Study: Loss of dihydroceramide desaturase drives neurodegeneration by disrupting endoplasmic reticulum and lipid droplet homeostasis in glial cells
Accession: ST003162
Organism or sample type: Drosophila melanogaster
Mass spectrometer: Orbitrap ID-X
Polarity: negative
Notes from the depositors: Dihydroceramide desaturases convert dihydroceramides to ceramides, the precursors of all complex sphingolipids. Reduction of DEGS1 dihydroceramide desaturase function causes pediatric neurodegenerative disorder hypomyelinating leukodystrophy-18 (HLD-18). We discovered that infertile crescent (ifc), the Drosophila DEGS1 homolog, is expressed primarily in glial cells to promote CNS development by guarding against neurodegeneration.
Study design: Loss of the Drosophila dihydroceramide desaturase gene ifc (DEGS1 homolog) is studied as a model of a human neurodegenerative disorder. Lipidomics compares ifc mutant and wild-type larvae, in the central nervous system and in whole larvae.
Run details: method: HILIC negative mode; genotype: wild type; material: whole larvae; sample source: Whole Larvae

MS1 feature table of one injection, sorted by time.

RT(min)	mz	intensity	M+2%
0.11	202.072	2.0e4	-
0.15	99.926	2.6e4	-
0.15	117.929	2.5e4	-
0.15	134.895	2.0e4	-
0.16	137.940	9.1e4	-
0.16	96.970	5.9e4	-
0.16	78.959	2.0e4	-
0.16	121.029	1.9e4	-
0.16	280.265	1.3e4	-
0.17	194.906	7.2e4	-
0.17	141.021	4.7e4	-
0.17	119.025	4.4e4	-
0.17	109.942	2.5e4	-
0.17	88.004	1.7e4	-
0.17	130.041	1.7e4	-
0.17	116.934	1.3e4	-
0.19	143.108	8.7e4	-
0.19	95.980	5.0e4	-
0.19	107.025	2.7e4	-
0.19	96.960	2.5e4	-
0.20	110.940	5.3e4	-
0.20	98.025	2.3e4	-
0.22	112.052	4.3e4	-
0.22	114.936	3.1e4	-
0.22	107.025	2.7e4	-
0.22	130.041	1.8e4	-
0.23	141.021	3.8e4	-
0.23	130.087	3.7e4	-
0.23	89.024	2.2e4	-
0.24	116.929	9.9e4	-
0.25	178.051	9.6e4	-
0.25	137.940	9.4e4	-
0.25	103.040	3.7e4	-
0.27	130.087	4.2e4	-
0.29	141.021	4.3e4	-
0.29	93.001	2.4e4	-
0.30	112.052	5.2e4	-
0.30	110.940	5.2e4	-
0.30	121.041	3.4e4	-
0.31	128.035	1.2e5	-
0.31	143.108	7.7e4	-
0.31	103.040	3.8e4	-
0.32	116.026	3.5e4	-
0.33	116.929	7.3e4	-
0.33	98.025	2.6e4	-
0.37	112.052	5.2e4	-
0.37	141.021	4.1e4	-
0.38	178.051	1.0e5	-
0.38	130.087	4.2e4	-
0.38	103.040	4.0e4	-
0.38	88.004	1.7e4	-
0.39	110.940	5.4e4	-
0.39	119.025	4.0e4	-
0.39	109.942	2.7e4	-
0.40	141.021	4.2e4	-
0.40	107.025	3.0e4	-
0.40	106.041	2.0e4	-
0.40	141.031	1.4e4	-
0.42	112.052	5.4e4	-
0.43	110.940	5.1e4	-
0.43	130.087	4.5e4	-
0.45	121.041	3.5e4	-
0.46	112.052	5.9e4	-
0.46	157.052	2.6e4	-
0.47	107.025	3.0e4	-
0.48	141.021	4.1e4	-
0.49	89.024	3.0e4	-
0.50	119.025	4.0e4	-
0.50	154.947	2.0e4	-
0.51	121.041	3.5e4	-
0.51	172.958	2.2e4	-
0.53	110.940	5.3e4	-
0.54	112.052	5.7e4	-
0.54	89.024	2.8e4	-
0.55	141.021	4.3e4	-
0.56	119.025	4.0e4	-
0.56	112.986	2.4e4	-
0.56	88.004	1.7e4	-
0.58	103.040	4.3e4	-
0.58	107.025	3.0e4	-
0.59	128.035	1.3e5	-
0.59	178.051	9.9e4	-
0.59	130.087	4.7e4	-
0.59	258.921	1.3e4	-
0.60	121.041	3.2e4	-
0.62	141.021	4.2e4	-
0.65	178.051	9.5e4	-
0.65	112.052	5.9e4	-
0.68	121.041	3.5e4	-
0.70	178.051	9.4e4	-
0.71	143.108	9.2e4	-
0.71	103.040	4.8e4	-
0.72	128.035	1.4e5	-
0.73	89.024	3.8e4	-
0.73	130.041	2.0e4	-
0.74	136.943	9.5e4	-
0.74	110.940	5.7e4	-
0.74	95.980	5.1e4	-
0.75	88.004	2.2e4	-
0.75	135.971	1.6e4	-
0.75	462.257	1.6e5	-
0.75	166.054	1.3e5	-
0.75	553.342	1.3e5	-
0.75	137.941	1.1e5	-
0.75	579.357	1.1e5	-
0.75	115.076	6.6e4	-
0.75	684.456	5.5e4	-
0.75	567.353	5.0e4	-
0.75	697.464	4.7e4	-
0.75	671.447	4.5e4	-
0.75	74.025	4.4e4	-
0.75	923.508	3.7e4	-
0.75	871.476	3.6e4	22
0.75	565.340	3.1e4	-
0.75	899.506	3.1e4	-
0.75	460.242	2.8e4	-
0.75	132.929	2.7e4	-
0.75	592.365	2.7e4	-
0.75	925.523	2.5e4	-
0.75	153.023	2.4e4	-
0.75	134.895	2.3e4	-
0.75	132.020	2.1e4	-
0.75	133.041	2.1e4	-
0.75	578.349	1.8e4	-
0.75	105.046	1.8e4	-
0.75	123.902	1.7e4	-
0.75	280.265	1.5e4	-
0.75	683.948	1.4e4	-
0.76	128.035	1.9e5	15
0.76	566.349	1.7e5	-
0.76	143.108	1.6e5	-
0.76	88.040	1.4e5	-
0.76	76.970	1.4e5	-
0.76	91.030	1.3e5	8
0.76	136.943	1.1e5	-
0.76	97.041	7.9e4	-
0.76	116.025	6.6e4	-
0.76	121.041	6.4e4	-
0.76	92.025	6.1e4	-
0.76	119.025	5.7e4	-
0.76	103.040	5.6e4	-
0.76	141.021	5.4e4	-
0.76	90.010	5.0e4	-
0.76	897.492	4.7e4	-
0.76	114.936	4.7e4	-
0.76	130.931	4.3e4	-
0.76	157.052	3.6e4	-
0.76	111.020	2.9e4	-
0.76	159.031	2.9e4	-
0.76	186.114	2.8e4	-
0.76	237.125	2.8e4	-
0.76	85.030	2.1e4	-
0.76	447.234	2.1e4	-
0.76	169.098	2.0e4	-
0.76	114.020	2.0e4	-
0.76	118.041	1.9e4	-
0.76	96.970	1.9e4	-
0.76	87.009	1.8e4	-
0.76	96.009	1.7e4	-
0.76	124.040	1.6e4	-
0.76	101.024	1.6e4	-
0.76	137.036	1.5e4	-
0.76	164.072	1.5e4	-
0.76	147.030	1.5e4	-
0.77	178.051	1.9e5	-
0.77	83.025	1.5e5	-
0.77	129.092	5.3e4	-
0.77	155.002	4.1e4	-
0.77	82.030	2.8e4	-
0.77	108.020	2.7e4	-
0.77	116.934	2.6e4	-
0.77	118.051	2.5e4	-
0.77	135.045	2.3e4	-
0.77	116.035	2.2e4	-
0.77	447.736	2.1e4	-
0.77	463.766	2.1e4	-
0.77	148.040	2.1e4	-
0.77	332.174	2.0e4	-
0.77	117.019	2.0e4	-
0.77	159.103	1.9e4	-
0.77	112.004	1.9e4	-
0.77	139.938	1.8e4	-
0.77	710.472	1.7e4	-
0.77	242.176	1.7e4	-
0.77	148.052	1.6e4	-
0.77	158.036	1.4e4	-
0.78	746.507	1.7e5	-
0.78	747.516	1.4e5	-
0.78	744.491	1.2e5	-
0.78	527.306	6.9e4	-
0.78	769.504	6.3e4	-
0.78	555.336	5.4e4	-
0.78	611.399	3.2e4	-
0.78	583.368	2.5e4	-
0.78	181.052	2.0e4	-
0.78	436.739	1.6e4	-
0.78	406.758	1.4e4	-
0.78	296.259	1.3e4	-
0.78	691.457	1.1e5	-
0.78	381.231	3.2e4	-
